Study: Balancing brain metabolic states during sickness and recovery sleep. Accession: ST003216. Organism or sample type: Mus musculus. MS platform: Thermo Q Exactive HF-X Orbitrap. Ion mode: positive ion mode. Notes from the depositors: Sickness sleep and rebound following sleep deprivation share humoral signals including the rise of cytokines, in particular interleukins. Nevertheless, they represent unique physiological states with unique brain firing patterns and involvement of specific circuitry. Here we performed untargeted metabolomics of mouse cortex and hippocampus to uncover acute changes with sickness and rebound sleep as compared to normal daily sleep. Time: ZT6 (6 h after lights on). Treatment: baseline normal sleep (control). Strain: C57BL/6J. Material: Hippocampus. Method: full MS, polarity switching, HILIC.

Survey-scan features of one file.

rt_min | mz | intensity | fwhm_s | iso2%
1.87 | 329.0047 | 5.9e5 | 75 | -
1.87 | 244.1178 | 5.7e5 | 11 | -
1.87 | 177.0870 | 4.2e5 | 6 | -
1.87 | 211.1368 | 4.0e5 | 10 | -
1.89 | 125.0362 | 1.4e6 | 8 | -
1.89 | 369.3512 | 1.3e6 | 10 | -
1.89 | 315.1580 | 1.2e6 | 12 | -
1.89 | 196.0802 | 8.9e5 | 12 | -
1.89 | 213.0923 | 5.4e5 | 12 | -
1.89 | 462.3784 | 4.9e5 | 16 | -
1.89 | 120.0655 | 3.4e5 | 17 | -
1.89 | 176.0917 | 3.1e5 | 7 | -
1.89 | 193.0947 | 2.9e5 | 5 | -
1.89 | 521.2161 | 2.9e5 | 6 | -
1.89 | 205.0860 | 2.6e5 | 15 | -
1.91 | 224.1280 | 3.6e6 | 15 | -
1.91 | 130.0499 | 1.5e6 | 27 | -
1.91 | 139.0502 | 9.9e5 | 13 | -
1.91 | 387.3576 | 6.1e5 | 17 | -
1.91 | 79.0212 | 5.0e5 | 65 | -
1.91 | 125.1073 | 4.0e5 | 11 | -
1.93 | 210.1336 | 5.2e6 | 13 | -
1.93 | 122.0811 | 2.2e6 | 17 | -
1.93 | 86.0600 | 1.8e6 | 63 | -
1.93 | 423.1823 | 1.4e6 | 13 | -
1.93 | 213.0947 | 1.1e6 | 15 | -
1.93 | 148.0968 | 6.0e5 | 13 | -
1.93 | 198.9531 | 5.0e5 | 8 | -
1.93 | 308.0908 | 4.6e5 | 9 | -
1.95 | 234.0769 | 3.7e6 | 18 | -
1.95 | 212.0892 | 1.6e6 | 16 | -
1.95 | 168.0688 | 5.7e5 | 12 | -
1.95 | 212.1068 | 2.7e5 | 10 | -
1.97 | 89.0597 | 2.8e5 | 64 | -
1.99 | 212.1210 | 1.1e6 | 13 | -
1.99 | 445.1643 | 3.7e5 | 17 | -
1.99 | 136.0618 | 3.1e5 | 33 | -
2.00 | 184.1695 | 2.1e6 | 24 | -
2.00 | 250.0508 | 9.8e5 | 24 | -
2.00 | 90.0913 | 3.9e5 | 20 | -
2.00 | 706.5371 | 3.2e5 | 26 | -
2.02 | 102.1277 | 2.5e5 | 58 | -
2.02 | 105.0696 | 2.5e5 | 4 | -
2.04 | 766.5365 | 3.0e5 | 13 | -
2.04 | 777.5616 | 2.9e5 | 10 | -
2.06 | 353.2659 | 3.4e5 | 21 | -
2.06 | 769.5566 | 3.1e5 | 13 | -
2.06 | 749.5301 | 2.9e5 | 19 | -
2.06 | 750.5423 | 2.8e5 | 18 | -
2.06 | 235.1692 | 2.6e5 | 17 | -
2.08 | 381.2971 | 2.8e6 | 18 | -
2.10 | 284.3040 | 1.0e6 | 15 | -
2.10 | 284.3350 | 8.2e5 | 10 | -
2.10 | 397.2711 | 3.6e5 | 20 | -
2.12 | 285.2940 | 8.6e5 | 18 | -
2.12 | 284.3066 | 6.3e5 | 9 | -
2.12 | 902.8162 | 3.0e5 | 55 | -
2.14 | 284.2862 | 1.3e6 | 16 | -
2.15 | 280.1622 | 4.0e5 | 59 | -
2.15 | 105.0335 | 2.6e5 | 56 | -
2.17 | 537.2592 | 2.8e5 | 18 | -
2.17 | 780.5523 | 2.6e5 | 15 | -
2.17 | 105.0699 | 2.6e5 | 24 | -
2.19 | 123.0662 | 8.7e5 | 7 | -
2.23 | 98.0713 | 1.0e6 | 3 | -
2.23 | 113.0709 | 5.6e5 | 4 | -
2.25 | 233.9146 | 7.4e5 | 11 | -
2.25 | 235.9129 | 6.6e5 | 12 | -
2.25 | 212.0903 | 3.4e5 | 12 | -
2.25 | 130.9665 | 3.1e5 | 19 | -
2.27 | 124.0523 | 9.5e5 | 24 | -
2.27 | 212.1211 | 2.5e5 | 10 | -
2.28 | 124.0868 | 2.5e6 | 7 | -
2.30 | 123.0660 | 1.0e6 | 7 | -
2.30 | 123.0525 | 8.3e5 | 12 | -
2.36 | 222.0525 | 2.7e6 | 46 | -
2.38 | 135.1015 | 3.2e6 | 9 | -
2.38 | 74.0600 | 1.2e6 | 16 | -
2.38 | 97.0760 | 5.6e5 | 10 | -
2.40 | 134.0447 | 2.8e5 | 52 | -
2.43 | 85.0760 | 2.9e6 | 4 | -
2.43 | 123.0440 | 8.7e5 | 10 | -
2.51 | 104.1070 | 5.5e5 | 15 | -
2.55 | 135.1015 | 3.1e6 | 9 | -
2.56 | 152.1281 | 1.9e6 | 87 | -
2.56 | 544.4565 | 1.5e6 | 157 | -
2.56 | 488.3939 | 1.4e6 | 168 | -
2.56 | 517.4288 | 7.9e5 | 53 | -
2.56 | 663.4530 | 4.6e5 | 63 | -
2.56 | 202.2044 | 3.2e5 | 16 | -
2.64 | 195.1226 | 8.9e5 | 36 | -
2.64 | 302.1958 | 6.6e5 | 15 | -
2.64 | 545.4600 | 6.2e5 | 46 | -
2.66 | 241.1544 | 5.0e5 | 47 | -
2.66 | 383.2170 | 2.8e5 | 43 | -
2.68 | 110.0712 | 5.0e6 | 4 | -
2.68 | 97.0760 | 4.4e6 | 4 | -
2.68 | 151.0978 | 4.1e6 | 12 | -
2.68 | 74.0600 | 3.9e6 | 8 | -
2.68 | 103.0865 | 1.6e6 | 26 | -
2.68 | 489.3974 | 4.4e5 | 43 | -
2.68 | 187.0976 | 3.1e5 | 10 | -
2.68 | 174.0774 | 2.9e5 | 13 | -
2.68 | 90.0550 | 2.5e5 | 19 | -
2.68 | 177.0770 | 2.5e5 | 10 | -
2.70 | 516.4254 | 2.4e6 | 56 | -
2.70 | 123.0525 | 1.2e6 | 13 | -
2.70 | 202.1743 | 8.3e5 | 10 | -
2.71 | 572.4879 | 3.5e5 | 52 | -
2.73 | 74.0600 | 5.1e6 | 11 | -
2.73 | 97.0760 | 4.9e6 | 9 | -
2.73 | 110.0712 | 4.7e6 | 10 | -
2.73 | 125.0902 | 3.1e6 | 4 | -
2.73 | 526.2922 | 1.6e6 | 16 | -
2.73 | 123.0661 | 1.4e6 | 7 | -
2.73 | 114.1025 | 7.3e5 | 7 | -
2.73 | 86.0793 | 7.3e5 | 9 | -
2.73 | 313.1753 | 4.7e5 | 101 | -
2.73 | 72.0807 | 3.7e5 | 13 | -
2.75 | 167.1066 | 3.1e5 | 64 | -
2.75 | 154.9901 | 3.0e5 | 9 | -
2.75 | 385.2732 | 2.6e5 | 12 | -
2.77 | 464.3130 | 6.5e5 | 11 | -
2.77 | 128.0454 | 3.3e5 | 18 | -
2.77 | 303.0737 | 2.9e5 | 30 | -
2.77 | 230.2477 | 2.6e5 | 15 | -
2.79 | 208.1079 | 3.9e5 | 29 | -
2.79 | 361.2732 | 2.6e5 | 11 | -
2.81 | 132.1019 | 3.4e6 | 21 | -
2.83 | 502.2920 | 1.0e6 | 16 | -
2.83 | 168.1229 | 3.4e5 | 24 | -
2.83 | 212.1492 | 2.5e5 | 27 | -
2.85 | 426.3571 | 6.1e5 | 12 | -
2.85 | 276.1955 | 4.7e5 | 44 | -
2.85 | 328.2559 | 3.0e5 | 39 | -
2.85 | 256.1751 | 2.9e5 | 27 | -
2.86 | 482.3235 | 1.0e6 | 11 | -
2.86 | 260.1279 | 2.5e5 | 7 | -
2.88 | 127.0865 | 1.2e6 | 21 | -
2.88 | 189.1133 | 5.7e5 | 7 | -
2.88 | 191.0855 | 4.2e5 | 30 | -
2.88 | 125.1072 | 3.9e5 | 7 | -
2.88 | 647.4580 | 3.8e5 | 41 | -
2.88 | 228.2320 | 2.6e5 | 8 | -
2.88 | 111.0804 | 2.5e5 | 16 | -
2.90 | 113.0709 | 4.1e6 | 7 | -
2.90 | 101.0345 | 4.0e6 | 7 | -
2.90 | 137.0822 | 3.8e6 | 8 | -
2.90 | 84.0556 | 3.4e6 | 9 | -
2.90 | 123.0658 | 2.0e6 | 15 | -
2.90 | 109.0760 | 1.6e6 | 8 | -
2.90 | 136.0215 | 1.5e6 | 414 | -
2.90 | 188.0930 | 1.3e6 | 4 | -
2.90 | 207.1240 | 1.3e6 | 39 | -
2.90 | 135.0664 | 7.9e5 | 4 | -
2.90 | 94.0651 | 7.9e5 | 24 | -
2.90 | 192.0687 | 5.4e5 | 6 | -
2.90 | 190.0974 | 4.4e5 | 10 | -
2.90 | 141.1021 | 3.2e5 | 15 | -
2.90 | 146.0712 | 3.1e5 | 7 | -
2.90 | 438.2972 | 3.1e5 | 9 | -
2.90 | 131.0815 | 2.9e5 | 21 | -
2.90 | 550.3863 | 2.7e5 | 7 | -
2.90 | 262.1435 | 2.6e5 | 24 | -
2.90 | 170.0924 | 2.5e5 | 18 | -
2.90 | 197.1032 | 2.4e5 | 15 | -
2.92 | 74.0600 | 5.5e6 | 3 | -
2.92 | 165.1134 | 4.6e6 | 7 | -
2.92 | 136.0869 | 4.4e6 | 8 | -
2.92 | 138.1025 | 3.5e6 | 8 | -
2.92 | 166.0974 | 3.2e6 | 25 | -
2.92 | 140.0818 | 3.2e6 | 6 | -
2.92 | 73.0760 | 2.9e6 | 17 | -
2.92 | 95.0603 | 2.2e6 | 8 | -
2.92 | 125.0821 | 1.9e6 | 21 | -
2.92 | 210.0794 | 1.8e6 | 6 | -
2.92 | 87.0553 | 1.5e6 | 10 | -
2.92 | 480.3079 | 1.3e6 | 10 | -
2.92 | 126.0661 | 1.2e6 | 10 | -
2.92 | 138.0661 | 1.2e6 | 8 | -
2.92 | 167.0927 | 1.1e6 | 8 | -
2.92 | 152.0818 | 1.0e6 | 8 | -
2.92 | 193.1335 | 6.8e5 | 152 | -
2.92 | 111.0553 | 6.6e5 | 21 | -
2.92 | 568.3387 | 5.5e5 | 9 | -
2.92 | 100.0505 | 5.0e5 | 20 | -
2.92 | 108.0807 | 4.1e5 | 30 | -
2.92 | 102.0549 | 3.8e5 | 19 | -
2.94 | 130.0862 | 4.0e6 | 9 | -
2.94 | 190.1084 | 2.6e6 | 9 | -
2.94 | 139.0977 | 2.6e6 | 8 | -
2.94 | 76.0393 | 2.4e6 | 9 | -
2.94 | 115.0502 | 2.4e6 | 9 | -
2.94 | 310.1773 | 2.4e6 | 6 | -
2.94 | 454.2920 | 2.2e6 | 7 | -
2.94 | 400.3417 | 2.1e6 | 6 | -
2.94 | 106.0862 | 1.9e6 | 7 | -
2.94 | 544.3392 | 1.8e6 | 8 | -
2.94 | 100.0630 | 1.7e6 | 7 | -
2.94 | 204.1238 | 1.5e6 | 8 | -
2.94 | 217.1192 | 1.4e6 | 8 | -
2.94 | 89.0709 | 1.3e6 | 9 | -
2.94 | 520.3393 | 1.3e6 | 6 | -
2.94 | 154.0974 | 1.3e6 | 6 | -
2.94 | 193.1085 | 1.2e6 | 9 | -
2.94 | 230.1399 | 8.9e5 | 30 | -
2.94 | 155.0926 | 8.5e5 | 13 | -
2.94 | 398.3258 | 8.1e5 | 6 | -
2.94 | 216.1242 | 7.9e5 | 11 | -
2.94 | 156.0768 | 7.5e5 | 10 | -
2.94 | 184.0734 | 7.1e5 | 8 | -
2.94 | 129.0658 | 7.0e5 | 8 | -
2.94 | 383.3151 | 6.8e5 | 15 | -
2.94 | 205.1191 | 6.5e5 | 9 | -
2.94 | 111.0796 | 5.3e5 | 12 | -
2.94 | 72.0444 | 4.8e5 | 18 | -
2.94 | 225.1345 | 4.8e5 | 12 | -
2.94 | 233.1502 | 4.5e5 | 8 | -
2.94 | 171.1491 | 3.0e5 | 78 | -
2.96 | 80.0494 | 5.6e6 | 6 | -
2.96 | 219.1341 | 3.2e6 | 4 | -
2.96 | 96.0443 | 3.2e6 | 4 | -
2.96 | 79.0411 | 2.8e6 | 4 | -
2.96 | 187.0964 | 2.8e6 | 3 | -
2.96 | 176.0377 | 2.5e6 | 4 | -
2.96 | 372.3103 | 2.5e6 | 4 | -
2.96 | 146.1175 | 2.4e6 | 4 | -
2.96 | 201.3469 | 1.8e6 | 3 | -
2.96 | 119.0604 | 1.7e6 | 6 | -
2.96 | 85.0646 | 1.7e6 | 4 | -
2.96 | 203.0182 | 1.6e6 | 7 | -
2.96 | 184.1696 | 1.5e6 | 4 | -
2.96 | 147.0653 | 1.5e6 | 6 | -
2.96 | 494.3233 | 1.5e6 | 3 | -
2.96 | 343.2950 | 1.4e6 | 3 | -
2.96 | 203.1387 | 1.3e6 | 4 | -
2.96 | 229.1544 | 1.1e6 | 4 | -
2.96 | 361.0445 | 1.1e6 | 7 | -
2.96 | 164.0818 | 9.8e5 | 8 | -
2.96 | 238.9797 | 9.7e5 | 4 | -
2.96 | 81.0698 | 9.5e5 | 4 | -
2.96 | 228.1230 | 8.3e5 | 7 | -
2.96 | 148.0425 | 8.3e5 | 3 | -
2.96 | 142.1225 | 7.2e5 | 4 | -
2.96 | 89.0790 | 6.4e5 | 92 | -
2.96 | 231.1234 | 5.9e5 | 8 | -
2.96 | 180.1593 | 5.5e5 | 186 | -
2.96 | 97.0648 | 5.0e5 | 12 | -
2.98 | 104.0705 | 5.1e6 | 22 | -
2.98 | 127.0502 | 2.2e6 | 4 | -
2.98 | 154.0498 | 1.8e6 | 3 | -
2.98 | 147.0762 | 1.6e6 | 7 | -
2.98 | 260.1603 | 1.3e6 | 4 | -
2.98 | 139.0501 | 1.2e6 | 3 | -
2.98 | 169.0607 | 1.1e6 | 3 | -
2.98 | 97.0396 | 9.7e5 | 4 | -
2.98 | 296.0987 | 9.6e5 | 3 | -
2.98 | 245.1496 | 8.2e5 | 9 | -
2.98 | 188.1282 | 8.2e5 | 6 | -
2.98 | 213.1134 | 7.8e5 | 7 | -
2.98 | 136.0618 | 6.5e5 | 7 | -
2.98 | 209.1030 | 5.9e5 | 10 | -
2.98 | 304.2479 | 5.7e5 | 20 | -
2.98 | 246.1868 | 5.7e5 | 8 | -
2.98 | 128.0705 | 5.6e5 | 9 | -
2.98 | 227.1031 | 5.1e5 | 8 | -
2.98 | 113.0597 | 4.5e5 | 18 | -
2.98 | 160.0968 | 4.1e5 | 13 | -
2.98 | 419.3151 | 4.1e5 | 11 | -
2.98 | 135.0803 | 3.9e5 | 18 | -
2.98 | 257.1497 | 3.7e5 | 9 | -
2.98 | 244.2270 | 3.2e5 | 12 | -
2.99 | 123.0443 | 4.6e6 | 4 | -
2.99 | 177.0869 | 3.2e6 | 4 | -
2.99 | 159.0763 | 2.2e6 | 4 | -
2.99 | 134.0270 | 1.5e6 | 6 | -
2.99 | 116.0706 | 1.1e6 | 10 | -
2.99 | 158.0811 | 5.0e5 | 16 | -
3.01 | 194.0846 | 4.6e6 | 4 | -
3.01 | 132.0655 | 1.2e6 | 11 | -
3.01 | 434.1949 | 7.3e5 | 9 | -
3.01 | 260.1853 | 5.3e5 | 6 | -
3.01 | 414.3321 | 4.0e5 | 4 | -
3.01 | 239.1483 | 2.8e5 | 70 | -
3.03 | 380.2555 | 1.6e6 | 8 | -
3.03 | 250.0932 | 1.2e6 | 8 | -
3.03 | 264.2683 | 4.5e5 | 8 | -
3.03 | 90.0549 | 4.4e5 | 26 | -
3.03 | 212.0889 | 4.1e5 | 4 | -
3.03 | 220.1110 | 3.8e5 | 9 | -
3.03 | 715.4713 | 2.9e5 | 36 | -
3.03 | 111.0916 | 2.9e5 | 20 | -
3.03 | 734.5684 | 2.5e5 | 18 | -
3.05 | 135.1015 | 3.4e6 | 31 | -
3.05 | 196.1180 | 1.2e6 | 8 | -
3.05 | 179.0921 | 5.5e5 | 4 | -
3.05 | 163.0978 | 5.4e5 | 6 | -
3.05 | 164.0931 | 5.4e5 | 7 | -
3.05 | 149.0822 | 4.8e5 | 6 | -
3.05 | 181.0260 | 4.0e5 | 4 | -
3.05 | 191.0485 | 3.2e5 | 11 | -
3.05 | 108.0556 | 3.2e5 | 9 | -
3.05 | 87.0441 | 2.6e5 | 11 | -
3.07 | 194.0845 | 4.7e6 | 8 | -
3.07 | 79.0212 | 5.2e5 | 286 | -
3.07 | 212.0696 | 3.7e5 | 20 | -
3.07 | 285.2977 | 2.5e5 | 12 | -
3.09 | 212.0891 | 4.9e5 | 22 | -
3.09 | 545.4599 | 4.5e5 | 109 | -
3.09 | 214.0990 | 4.1e5 | 90 | -
3.09 | 391.2836 | 3.7e5 | 119 | -
3.09 | 161.0960 | 3.3e5 | 95 | -
3.09 | 142.0863 | 2.7e5 | 20 | -
3.11 | 209.1283 | 6.1e5 | 11 | -
3.13 | 135.1015 | 3.5e6 | 6 | -
3.13 | 122.0811 | 1.6e6 | 49 | -
3.14 | 240.0712 | 4.1e5 | 13 | -
3.14 | 220.1438 | 3.5e5 | 8 | -
3.14 | 119.0855 | 3.5e5 | 173 | -
3.14 | 212.1194 | 3.4e5 | 10 | -
3.14 | 155.1066 | 3.2e5 | 89 | -
3.14 | 323.1808 | 3.1e5 | 15 | -
3.14 | 572.4877 | 2.9e5 | 109 | -
3.16 | 212.0985 | 9.7e5 | 4 | -
3.16 | 242.0995 | 6.5e5 | 18 | -
3.16 | 168.0325 | 4.2e5 | 18 | -
3.16 | 185.1536 | 2.5e5 | 12 | -
3.18 | 202.1075 | 2.5e6 | 20 | -
3.18 | 184.0968 | 1.1e6 | 18 | -
3.20 | 246.1141 | 3.9e5 | 21 | -
3.20 | 324.0912 | 2.9e5 | 17 | -
3.22 | 112.0869 | 3.4e6 | 4 | -
3.22 | 73.0760 | 2.8e6 | 4 | -
3.22 | 140.0818 | 1.8e6 | 4 | -
3.22 | 84.0556 | 1.6e6 | 4 | -
3.22 | 137.0822 | 1.4e6 | 4 | -
3.22 | 125.0821 | 1.3e6 | 4 | -
3.22 | 110.0712 | 1.2e6 | 7 | -
3.22 | 122.0713 | 1.2e6 | 4 | -
3.22 | 151.0971 | 1.0e6 | 4 | -
3.22 | 97.0760 | 9.0e5 | 4 | -
3.22 | 136.0869 | 8.8e5 | 4 | -
3.22 | 163.0978 | 8.0e5 | 6 | -
3.22 | 152.0818 | 8.0e5 | 6 | -
3.22 | 149.0822 | 7.5e5 | 11 | -
3.22 | 126.0661 | 6.7e5 | 4 | -
3.22 | 176.0927 | 5.9e5 | 4 | -
3.22 | 195.0878 | 5.6e5 | 89 | -
3.22 | 128.0818 | 5.3e5 | 9 | -
3.22 | 138.0661 | 4.9e5 | 4 | -
3.22 | 170.0924 | 4.3e5 | 8 | -
3.22 | 108.0556 | 4.1e5 | 7 | -
3.22 | 148.0869 | 3.9e5 | 6 | -
3.22 | 220.1115 | 3.8e5 | 17 | -
3.22 | 130.0975 | 3.6e5 | 9 | -
3.22 | 115.0865 | 3.5e5 | 9 | -
3.22 | 117.0658 | 3.4e5 | 7 | -
3.22 | 145.0971 | 3.4e5 | 3 | -
3.22 | 221.1148 | 3.1e5 | 16 | -
3.22 | 150.0662 | 2.6e5 | 11 | -
3.22 | 245.1162 | 2.4e5 | 8 | -
3.24 | 220.0909 | 3.5e5 | 20 | -
3.28 | 103.0865 | 4.2e5 | 16 | -
3.28 | 126.0219 | 3.3e5 | 20 | -
3.29 | 213.0947 | 3.3e5 | 87 | -
3.31 | 337.1487 | 2.3e6 | 10 | -
3.31 | 355.1593 | 1.5e6 | 10 | -
3.31 | 372.1857 | 3.8e5 | 11 | -
3.33 | 219.0862 | 8.0e5 | 10 | -
3.33 | 356.2871 | 2.8e5 | 97 | -
3.35 | 194.0845 | 4.4e6 | 6 | -
3.35 | 85.0760 | 1.6e6 | 4 | -
3.35 | 246.1697 | 9.5e5 | 15 | -
3.35 | 212.1009 | 5.2e5 | 89 | -
3.37 | 118.0862 | 5.4e6 | 7 | -
3.37 | 113.0345 | 9.8e5 | 11 | -
3.37 | 212.0892 | 4.6e5 | 61 | -
3.37 | 315.1580 | 2.9e5 | 56 | -
3.39 | 212.0707 | 3.5e5 | 7 | -
3.39 | 99.0440 | 2.7e5 | 18 | -
3.44 | 118.0862 | 5.2e6 | 51 | -
3.44 | 194.0845 | 4.5e6 | 18 | -
3.44 | 85.0759 | 1.5e6 | 4 | -
3.44 | 171.0763 | 4.9e5 | 31 | -
3.44 | 150.1124 | 4.3e5 | 20 | -
3.46 | 172.2058 | 8.7e5 | 13 | -
3.50 | 326.3775 | 2.7e5 | 12 | -
3.52 | 144.0655 | 4.6e5 | 21 | -
3.56 | 239.1388 | 4.4e6 | 33 | -
3.56 | 190.0498 | 6.5e5 | 100 | -
3.59 | 112.0869 | 2.2e6 | 4 | -
3.59 | 98.0713 | 2.1e6 | 4 | -
3.59 | 110.0713 | 1.7e6 | 4 | -
3.59 | 85.0760 | 1.5e6 | 3 | -
3.59 | 122.0712 | 1.1e6 | 4 | -
3.59 | 151.0972 | 1.1e6 | 4 | -
3.59 | 97.0760 | 8.7e5 | 4 | -
3.59 | 103.0866 | 8.2e5 | 3 | -
3.59 | 137.0821 | 5.3e5 | 6 | -
3.59 | 136.0869 | 5.1e5 | 4 | -
